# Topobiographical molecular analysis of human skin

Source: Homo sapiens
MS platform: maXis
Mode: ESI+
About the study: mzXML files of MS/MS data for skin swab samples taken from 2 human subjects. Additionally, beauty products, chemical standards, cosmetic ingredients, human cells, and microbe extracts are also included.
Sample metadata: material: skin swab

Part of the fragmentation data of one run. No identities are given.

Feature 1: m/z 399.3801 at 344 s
<mzs>296.2955 297.2969 191.1049 298.3032 210.1206 209.1184 174.0080 119.0846 309.1142 191.1783 378.1868</mzs>
<intensities>100 25 6 5 4 3 3 2 2 2 2</intensities>

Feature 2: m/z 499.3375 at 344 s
<mzs>121.0387 325.1049 326.1777 449.1862 219.0965 173.0259 183.1871 273.2215 276.2070 278.1235 283.2798 310.1342 443.1766 266.1271 197.1342 416.9490 209.1569 497.3177 184.0749 497.3573</mzs>
<intensities>100 100 96 96 92 88 88 88 84 84 84 84 84 80 76 76 72 72 64 64</intensities>

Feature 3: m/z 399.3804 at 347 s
<mzs>296.2953 297.2968 298.2987 200.0718 383.1701 152.0764 209.1187 143.0022 396.2916 232.1241 292.1655 341.0065</mzs>
<intensities>100 23 3 2 2 2 2 2 2 2 2 2</intensities>

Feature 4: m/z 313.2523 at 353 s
<mzs>149.0594 105.0309 171.1037 187.0035 270.1540 195.9077 137.1318 234.8704 237.1826 267.0715 272.1182 311.3094 135.1138 308.1080 279.1919 295.2661 183.1377 279.2306</mzs>
<intensities>100 49 38 37 32 31 30 30 30 30 30 30 28 28 27 27 23 20</intensities>

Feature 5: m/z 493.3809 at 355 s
<mzs>484.8387 485.3422 490.3417 487.3195 485.8416 491.3511 133.0841 406.2477 414.7614 487.8217 418.2368 486.8650 417.2379 227.2044 486.3607 331.1768 476.3327 289.1609 240.1190 124.0804 233.0793 102.0709 151.1071 195.1117 210.1147 309.1945 311.2079 333.1916</mzs>
<intensities>100 60 51 46 20 19 16 13 12 12 12 11 11 10 9 9 9 8 7 7 7 7 7 7 7 7 7 7</intensities>

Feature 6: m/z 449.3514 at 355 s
<mzs>440.8141 441.3166 443.2917 446.3165 441.8145 133.0857 443.7931 447.3199 299.7282 373.2135 370.7379 362.2202 232.1253 177.1124 254.1398 432.8064 432.3049 221.1395 444.2995 155.0997 229.2159 321.7383 442.3148 124.0782 302.2179 249.1081 379.3203 141.1685</mzs>
<intensities>100 45 39 16 15 15 15 15 12 9 8 7 7 6 6 5 5 5 4 4 4 4 4 4 4 3 3 3</intensities>

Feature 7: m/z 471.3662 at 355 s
<mzs>462.8293 463.3300 465.3055 133.0854 465.8047 392.7529 229.2155 463.8300 395.2184 454.3178 221.1354 469.3577 141.1673 396.1771 468.3666 177.1092 289.1618 384.2343 155.0923 419.2239 299.7403 384.7359 188.1117 401.7485 454.8219 210.1118 227.0992 289.8729</mzs>
<intensities>100 55 49 34 19 16 14 14 13 12 12 10 10 9 9 8 8 8 8 8 8 8 8 8 8 7 7 7</intensities>

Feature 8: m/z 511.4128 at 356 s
<mzs>133.0856 177.1116 229.2149 371.2278 185.1892 273.2421 141.1628 372.2303 327.2007 309.1886 117.0907 335.2749 467.3609 227.1989 230.2188 131.0689 221.1375 222.1384 239.1478 134.0900 353.2180 283.1776 468.3535 328.2098 186.1931 265.1641 142.1673 373.2380</mzs>
<intensities>100 69 59 47 43 31 19 18 15 14 12 12 12 11 11 11 11 10 10 9 9 8 8 7 7 7 7 7</intensities>

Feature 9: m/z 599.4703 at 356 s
<mzs>133.0853 229.2176 177.1120 185.1890 273.2411 309.1915 221.1383 178.1140 265.1649 459.2812 227.1997 555.4160 131.0690 228.2049 317.2647 175.0943 161.1184 583.4059 135.0998 230.2184 186.1906 589.9240 311.2134 219.1227 467.3601 283.1739 353.2115 415.2593</mzs>
<intensities>100 75 64 44 39 30 24 21 21 20 20 18 17 16 14 13 12 12 12 12 11 10 10 9 9 9 8 8</intensities>

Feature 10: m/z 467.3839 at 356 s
<mzs>133.0849 327.2019 177.1123 185.1886 283.1698 273.2422 221.1382 141.1615 229.2148 423.3286 230.2189 328.2009 178.1124 379.3089 239.1496 134.0932 309.1929 161.1121 333.1875 424.3451 265.1656 231.2191 175.1038 209.1415 300.1025 322.2393 186.1923 193.0407</mzs>
<intensities>100 78 75 52 50 44 34 34 33 29 28 18 16 14 14 13 13 12 12 12 11 11 10 10 10 10 10 10</intensities>

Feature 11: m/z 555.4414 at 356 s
<mzs>133.0853 177.1123 229.2134 273.2424 185.1895 221.1373 415.2531 227.2001 283.1748 141.1604 230.2198 265.1676 371.2272 274.2455 467.3559 175.0964 178.1139 361.3164 309.1884 511.3808 134.0894 142.1664 540.3841 550.8796 528.9922 544.9150 223.1515 539.3730</mzs>
<intensities>100 73 67 66 60 44 40 30 29 24 20 17 16 13 13 11 11 11 11 11 9 9 9 9 8 8 8 8</intensities>

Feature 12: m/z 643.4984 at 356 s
<mzs>229.2161 177.1103 133.0854 503.3053 273.2429 221.1376 265.1646 185.1899 309.1863 141.1617 283.1787 178.1161 266.1667 274.2481 599.4346 353.2141 627.4320 219.1247 385.2674 398.2449 275.2607 459.2742 227.2027 441.2634 600.4297 267.1720 628.4249 423.3341</mzs>
<intensities>100 76 67 66 51 49 39 37 31 30 26 21 21 21 21 20 20 19 18 18 18 18 17 17 17 17 16 15</intensities>

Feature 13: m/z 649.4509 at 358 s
<mzs>337.1040 355.1542 253.2142 641.9239 647.4126 146.0905 240.1466 267.1625 519.3295 276.1606 163.1139 223.0932 339.1148 365.1020 592.2979 643.3855 207.1167 239.1648 273.2345 389.1447 423.2241 518.3241 631.4243 227.1999 647.3784 333.1726 334.1695 449.2393</mzs>
<intensities>100 49 37 31 30 27 27 27 27 26 23 23 23 23 23 23 22 22 22 22 22 22 22 21 21 20 20 19</intensities>

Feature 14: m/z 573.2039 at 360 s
<mzs>399.2392 177.1084 567.9129 221.1405 293.2166 566.9265 183.1385 555.4035 377.2051 195.0932 445.2631 86.9584 188.1008 277.2222 129.0704 249.1457 202.1087 488.4366 505.1020 105.0347 107.0842 123.0814 149.1340 313.2700 150.0556 177.0608 274.7154 291.1537</mzs>
<intensities>100 90 87 74 72 72 69 69 67 64 64 62 62 62 59 59 56 56 56 54 54 54 54 54 51 51 51 51</intensities>

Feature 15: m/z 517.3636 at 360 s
<mzs>515.3445 489.2542 102.0688 277.0931 483.3486 496.3866 398.1382 432.1172 199.0480 209.1187 265.1645 511.8176 119.0889 221.1451 281.2554 508.8443 157.0668 165.0877 166.0829 481.2920 509.3468 210.1147 373.1885 434.7165 455.2712 463.2415 515.4087 514.3739</mzs>
<intensities>100 82 65 62 60 60 57 57 55 55 55 55 53 53 53 53 50 50 50 50 50 47 47 47 47 47 47 38</intensities>

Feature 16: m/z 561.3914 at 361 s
<mzs>223.0427 250.9754 365.1411 232.1210 480.4810 558.0708 166.0906 543.4067 133.0878 354.3778 467.2037 118.0929 227.1261 365.2045 409.7457 498.4839 291.1956</mzs>
<intensities>100 81 81 77 74 74 71 71 68 68 68 65 65 61 61 61 45</intensities>

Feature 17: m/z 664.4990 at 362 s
<mzs>647.4366 365.1349 367.1428 305.2461 221.1375 648.4308 268.0471 282.0995 441.2865 606.3589 640.0513 353.8914 536.3205 539.1097 644.9042 173.0885 325.1461 121.0650 200.0986 313.2488 335.2450 104.0569 133.0831 169.1019 177.1110 241.2137 394.2165 266.8441</mzs>
<intensities>100 42 27 19 17 17 16 16 16 16 16 16 16 16 16 15 15 14 14 14 14 14 14 14 14 14 14 13</intensities>

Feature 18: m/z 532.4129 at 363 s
<mzs>362.1280 515.3576 403.2330 516.3611 105.0323 277.2173 177.1112 370.0979 321.2397 221.1388 530.3745 215.0278 363.1319 364.1224 301.1088 365.1379 197.0074 297.2063 133.0511 253.1344 503.1399 106.0375 121.0605 160.9914 210.1117 385.2715 125.1056 361.8346</mzs>
<intensities>100 74 43 30 28 14 13 11 9 9 9 8 8 8 7 7 6 6 6 6 6 6 6 6 6 6 6 6</intensities>

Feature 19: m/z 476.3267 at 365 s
<mzs>191.1068 309.2060 192.1119 135.0807 310.2055 107.0500 323.1635 459.2706 173.0966 253.1368 163.0734 311.2219 146.0641 161.0981 324.1650 429.3033 95.0473 307.1492 311.1658 411.1671 132.0984 136.0850 153.0661 251.1053 403.2243 131.0498 165.0776 189.1302</mzs>
<intensities>100 33 17 15 10 10 10 9 6 5 5 5 4 4 4 3 3 3 3 3 3 3 3 3 3 3 3 3</intensities>

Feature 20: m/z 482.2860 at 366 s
<mzs>133.0833 480.2680 141.1121 106.0376 479.2490 135.0724 163.0741 479.0358 98.0735 215.1184 459.5009 349.1987 352.0727 105.0318 243.1509 112.0885 257.2539 348.0219 392.8799 428.0892 427.1042 444.1040</mzs>
<intensities>100 90 80 68 68 59 56 56 54 54 54 51 51 49 49 46 46 46 46 46 37 34</intensities>

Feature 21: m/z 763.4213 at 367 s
<mzs>421.2328 422.2378 365.1351 423.2385 321.1437 366.1394 221.0581 177.1139 423.0896 146.9783 341.2199 755.1151 199.1256 368.9913 322.1553 417.0832 419.1889 619.3730 570.7059 593.3054 650.5265 509.9038 572.8405 673.8035 244.9461 365.2277 395.2440 623.8193</mzs>
<intensities>100 23 16 6 5 4 4 4 3 3 3 3 3 3 3 3 2 2 2 2 2 2 2 2 2 2 2 2</intensities>

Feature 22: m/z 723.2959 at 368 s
<mzs>381.1093 382.1146 383.1073 163.0758 455.7621 188.1171 221.1464 173.0624 213.1051 217.1115 355.1268 386.2283 143.1116 414.0835 176.9973 385.1194 665.3965 157.9651 251.9717 365.1397 720.4738 239.1402 482.1298 721.4729 384.1076</mzs>
<intensities>100 41 23 12 6 6 6 5 5 5 5 5 4 4 4 4 4 4 4 4 4 4 4 4 3</intensities>

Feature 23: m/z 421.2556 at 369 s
<mzs>321.1432 322.1488 419.2862 365.1339 115.0534 399.8695 165.0545 199.1714 342.1786 194.1252 242.0512 320.6996 405.3267 124.0803 163.0809 117.0882 305.2078 405.1106 419.1351 117.0667 121.0670 164.0775 221.0488 149.0184</mzs>
<intensities>100 82 76 74 48 48 46 46 46 44 44 44 44 42 42 40 40 40 40 38 38 38 38 36</intensities>

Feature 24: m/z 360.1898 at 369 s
<mzs>163.0755 105.0334 164.0784 106.0372</mzs>
<intensities>100 22 14 2</intensities>

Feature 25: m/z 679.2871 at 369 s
<mzs>365.1334 366.1400 337.1054 338.1055 664.0584 295.7411 367.1399 289.1758 227.2189 677.4200 253.2103 167.0374 215.0919 339.0963 472.3660 222.1379 549.0382 161.1198 283.1624 369.2964 437.2736 97.1032 175.1427 340.2579 483.2435 605.5513 336.2119 663.4346</mzs>
<intensities>100 48 29 15 11 10 9 8 8 8 7 7 7 7 7 7 7 7 7 7 7 6 6 6 6 6 5 5</intensities>

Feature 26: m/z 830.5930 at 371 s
<mzs>227.2000 828.4652 283.2643 359.2789 750.3568 228.2039 299.6896 597.8802 178.1179 243.1196 429.2455 541.0919 813.5215 167.1068 349.1796 377.2012 410.7203 792.0948 232.9214 369.1628 397.1668 415.2657 432.1296 515.3771 591.3306 814.5198 99.0425 117.0886</mzs>
<intensities>100 14 14 14 12 11 11 11 10 10 10 10 10 9 9 9 9 9 8 8 8 8 8 8 8 8 8 8</intensities>

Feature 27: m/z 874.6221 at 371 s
<mzs>227.2000 228.2054 221.1357 857.5513 287.1577 813.4266 169.1227 133.0878 658.7614 858.5496 229.2012 272.2331 472.2452 704.9385 184.1813 309.2328 347.1852 464.1405 95.0831 202.1059 225.1588 265.1613 361.1542 389.2585 698.8285 222.1084 227.9868 255.2314</mzs>
<intensities>100 24 18 15 14 13 13 12 12 12 11 11 11 11 11 11 11 11 10 10 10 10 10 10 10 10 10 10</intensities>

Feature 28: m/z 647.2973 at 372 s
<mzs>335.1258 336.1289 337.1070 338.1078 275.2585 297.2373 644.4830 314.1662 411.8697 576.8968 628.3858 628.9241 135.0469 528.6410 644.5261 293.2183 308.0280 631.3796</mzs>
<intensities>100 28 18 5 4 3 3 3 2 2 2 2 2 2 2 2 2 2</intensities>

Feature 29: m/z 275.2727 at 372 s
<mzs>273.1852 255.1741 197.1328 169.1020 225.1272 256.1792 182.1078 129.0694 196.0860 142.0737 167.0878 226.1266 240.1483 107.0514 212.1601 198.1365 128.0605 144.0885 179.9642 234.0152 211.1102 107.0678 153.0686 157.1018 166.0805 181.0964 209.0955</mzs>
<intensities>100 40 28 22 21 17 16 12 12 12 12 11 11 9 8 7 7 7 7 7 6 6 6 6 6 6 5</intensities>

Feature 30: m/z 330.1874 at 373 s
<mzs>149.0232 91.0534 205.0869 149.0613 105.0330 121.0301 273.1884 150.0270 206.0922 148.0652 150.0654 157.1068 257.0849 328.2491 122.1172 167.0389 212.1572 225.1261 284.0633 218.1676 268.2552 297.0660 165.1313 240.2731 255.1821 295.2151 314.1464 313.1421</mzs>
<intensities>100 35 21 12 10 8 6 5 4 3 3 3 3 3 3 3 3 3 3 3 3 3 2 2 2 2 2 2</intensities>

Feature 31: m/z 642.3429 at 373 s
<mzs>313.1443 335.1261 149.0240 205.0862 91.0537 314.1458 121.0276 239.0705 335.1757 232.1286 244.1467 166.0880 254.1539 300.2060 92.0590 329.6912 253.2197 256.2473 298.1736 315.1447 349.2539 634.4597 287.1508 206.0850 450.3114 626.3982 115.0769 150.0246</mzs>
<intensities>100 89 37 25 21 17 15 15 12 12 11 10 9 9 9 9 9 9 9 9 9 9 8 8 8 7 7 7</intensities>

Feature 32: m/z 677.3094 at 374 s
<mzs>365.1363 674.5069 366.1399 283.2627 367.1356 199.2079 366.3070 674.4684 305.1639 675.5137 91.0546 133.0877 337.0990 506.2686 642.6995 365.0828 398.2491 569.3143 218.1262 255.0453 265.1190 455.3757 517.3104 620.4512 107.0842 235.0563 275.1636 364.1982</mzs>
<intensities>100 19 16 9 9 8 7 7 6 6 5 5 5 5 5 5 5 5 5 5 5 5 5 5 4 4 4 4</intensities>

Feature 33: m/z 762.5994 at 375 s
<mzs>745.5204 758.9533 746.5262 420.2348 760.9473 585.8840 350.7227 375.1939 327.2047 334.9971 501.6087 503.3066 634.5897 96.0188 111.0476 725.2623 749.9682 760.4371 113.0659 200.0926 284.2659 237.0966 531.1800 532.2620 759.3970 289.1248 305.1693 476.3145</mzs>
<intensities>100 74 68 60 60 51 49 49 47 45 45 45 45 43 43 43 43 43 42 42 42 40 40 40 40 38 38 38</intensities>

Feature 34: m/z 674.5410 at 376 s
<mzs>657.4774 658.4809 177.1127 133.0858 244.2376 365.1363 309.2013 255.2305 243.2337 656.1461 277.8282 121.0561 667.1770 672.4800 221.1402 287.2561 381.1965 526.3118 135.1022 310.1900 375.2036 662.4097 346.2176 503.3113 284.1904 97.0989 301.1506 389.1877</mzs>
<intensities>100 54 38 26 25 25 20 20 17 16 16 15 15 15 14 14 14 14 14 14 14 14 13 13 13 12 12 12</intensities>

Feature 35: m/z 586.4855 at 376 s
<mzs>569.4274 133.0859 177.1130 570.4298 415.2550 287.2560 255.2286 309.1942 221.1335 372.2262 340.4120 244.2358 448.3392 312.2256 571.4249 162.9920 416.2560 233.1733 372.7929 267.1787 583.9854 116.0836 179.1196 212.9773 311.2007 323.8798 341.2378 131.0702</mzs>
<intensities>100 40 38 37 25 24 16 15 14 13 13 13 11 10 10 10 10 9 9 9 9 9 9 9 9 9 9 8</intensities>

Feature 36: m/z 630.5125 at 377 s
<mzs>613.4514 133.0860 255.2281 265.1667 287.2552 614.4585 628.3660 301.1393 349.1394 481.2599 382.8174 415.2590 623.3956 509.2844 217.1051 264.8411 394.2209 165.1288 283.2576 305.2221 359.2641 513.9703 597.2830 615.4800 623.0349 256.2426 276.1542 97.1013</mzs>
<intensities>100 89 51 44 43 43 39 36 36 35 34 34 30 28 27 27 27 26 26 26 26 26 26 26 26 25 25 24</intensities>

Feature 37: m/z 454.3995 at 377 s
<mzs>437.3466 438.3499 283.1742 243.2335 133.0869 439.3553 177.1127 134.0888 155.1783 305.2776 331.2905 80.0756 135.1001 178.1207 303.0897 185.0756 287.2582 363.2242 102.0529 105.0348 244.2327 265.1777 333.1772 389.6904 413.2765 221.1410 260.8635 332.2923</mzs>
<intensities>100 39 28 24 19 15 11 9 7 7 6 6 6 6 5 5 5 5 5 5 5 5 5 5 5 5 4 4</intensities>

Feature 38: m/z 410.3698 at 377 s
<mzs>393.3203 239.1467 133.0852 394.3264 395.3285 199.2067 243.2339 240.1510 208.0307 288.2607 195.1209 160.0888 367.1065 221.1452 155.1806 177.1098 351.2992 134.0897 287.2569</mzs>
<intensities>100 37 23 15 11 9 7 6 6 6 6 5 5 5 5 5 4 4 3</intensities>

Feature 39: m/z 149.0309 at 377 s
<mzs>121.0274 105.0307 135.0908 147.0510</mzs>
<intensities>100 29 29 24</intensities>

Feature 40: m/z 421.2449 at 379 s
<mzs>341.2664 342.2693 227.2012 343.2730 239.1490 419.1926 407.3376 303.2278 133.0839 380.1841 407.8604 109.0983 141.1183 419.2922 267.1787 360.6593 152.1058 344.2744 323.3004</mzs>
<intensities>100 22 18 6 4 4 3 3 3 3 3 2 2 2 2 2 2 2 2</intensities>

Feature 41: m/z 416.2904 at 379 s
<mzs>319.2841 151.0967 320.2868 257.2464 213.2200 169.1898 235.2118 171.1115 231.0530 107.0698 133.0826 229.0627 284.1334 124.9855 321.2864</mzs>
<intensities>100 33 24 8 3 3 3 3 3 3 3 3 3 3 2</intensities>

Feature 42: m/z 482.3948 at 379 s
<mzs>227.1999 465.3411 228.2021 466.3440 105.0734 395.2158 201.1262 460.2379 438.2050 342.2706 382.1870 284.9752 445.2797 128.0672 175.0953 189.1656 326.2204 443.2129 141.1159 177.1123 279.2251 467.3497 97.0992 127.1486 264.1779 267.1884 271.2236 421.2147</mzs>
<intensities>100 42 31 9 8 7 7 7 7 6 6 6 6 6 6 6 6 6 5 5 5 5 5 5 5 5 5 5</intensities>

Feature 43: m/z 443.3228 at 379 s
<mzs>441.3156 440.2369 361.2637 273.0011 321.8970 423.3139 363.2462 172.9290 193.1072 304.1632 161.0762 177.1110 339.0451 342.2890 361.2372 341.2618 364.3340</mzs>
<intensities>100 83 80 73 73 73 70 67 67 67 63 63 63 63 63 57 47</intensities>

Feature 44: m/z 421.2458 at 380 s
<mzs>341.2664 342.2697 227.2006 407.3375 343.2700 133.0849 239.1501 228.1995</mzs>
<intensities>100 18 11 4 4 3 3 2</intensities>

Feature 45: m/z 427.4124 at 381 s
<mzs>324.3260 325.3296 174.1234 314.0706 257.2443 299.1875 363.1597 165.0879 240.1548 277.1693 151.0998 154.1109 258.9563 314.3020 130.9702 270.2326 271.1681 350.2581 367.2440 408.1338 239.1514 177.1127 391.3029 408.3486</mzs>
<intensities>100 19 7 7 7 7 7 6 6 6 6 6 6 6 5 5 5 5 5 5 5 5 5 4</intensities>

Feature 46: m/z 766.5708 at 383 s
<mzs>283.2639 247.2044 199.0937 199.1265 265.1644 749.5113 177.1090 385.2911 335.2631 465.2418 507.2488 249.2209 751.5288 211.1360 263.1416 419.2162 750.5067 203.1473 293.1381 680.9484 300.2060 385.3261 478.3305 762.7764 132.0942 135.0772 349.1825 435.2192</mzs>
<intensities>100 56 53 52 48 47 43 42 37 37 35 33 33 32 32 32 32 30 30 30 29 29 29 29 28 28 28 28</intensities>

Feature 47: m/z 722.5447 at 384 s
<mzs>283.2646 705.4780 706.4692 284.2698 437.2237 133.0869 247.2015 286.6827 699.7588 147.0797 211.9225 449.1267 560.0639 638.8797 671.0804 131.0679 159.1191 178.1178 196.0997 254.1444 134.0942 145.1068 175.0923 237.1366 379.1768 177.1115 245.1480 353.2147</mzs>
<intensities>100 70 56 45 45 44 42 40 32 31 31 31 31 31 31 30 30 30 30 30 29 29 29 29 29 27 27 27</intensities>

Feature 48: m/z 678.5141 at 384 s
<mzs>661.4538 283.2645 239.2354 336.2649 133.0833 481.2657 597.3307 535.3079 213.7905 145.0996 155.0996 177.1115 526.4304 575.3835 662.4569 649.3953 278.1762 511.6105 110.1048 171.1167 255.2403 339.2208 464.2560 471.3338 489.3508 571.9835 634.3299 664.4496</mzs>
<intensities>100 47 36 34 30 28 27 26 25 24 23 23 23 23 23 22 21 21 20 20 20 20 20 20 20 20 20 20</intensities>

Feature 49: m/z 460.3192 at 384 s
<mzs>363.3105 364.3148 195.1221 315.1797 380.3397 441.3231 133.0826 177.1138 257.2504 175.1321 253.1353 365.3164 91.0527 404.3266 121.0660 353.1986 374.1722 329.1932 369.1516 134.0850 149.0926 213.2240 273.1555 348.2774 353.1437 370.7381 392.1821 129.0003</mzs>
<intensities>100 26 13 11 10 9 8 4 4 4 3 3 3 3 3 3 3 3 3 3 3 3 3 3 3 3 3 3</intensities>

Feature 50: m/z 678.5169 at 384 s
<mzs>661.4464 283.2587 365.1361 662.4652 535.3093 133.0883 221.1416 267.2292 359.2147 265.1639 635.9683 248.2110 318.1944 626.4927 161.0964 663.4573 95.0841 312.1483 667.0640 119.0845 243.1598 115.1110 284.2701 337.1082 467.0489 121.0635 188.1034 270.1114</mzs>
<intensities>100 49 44 43 38 33 28 28 28 27 26 25 25 25 25 25 24 24 24 23 23 22 22 22 22 21 21 21</intensities>

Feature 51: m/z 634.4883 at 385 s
<mzs>617.4244 618.4283 283.2641 339.1592 492.2755 491.2874 247.2048 221.1414 337.1058 265.1648 328.1588 319.2240 239.8447 133.0907 137.1015 173.1027 333.0933 126.0658 131.0702 314.1903 397.1984 416.2344 508.9338 605.1110 618.5164 200.7880 273.1506 341.1687</mzs>
<intensities>100 58 42 31 25 23 23 22 22 20 20 19 18 16 16 16 16 16 16 16 16 16 16 16 16 15 15 15</intensities>
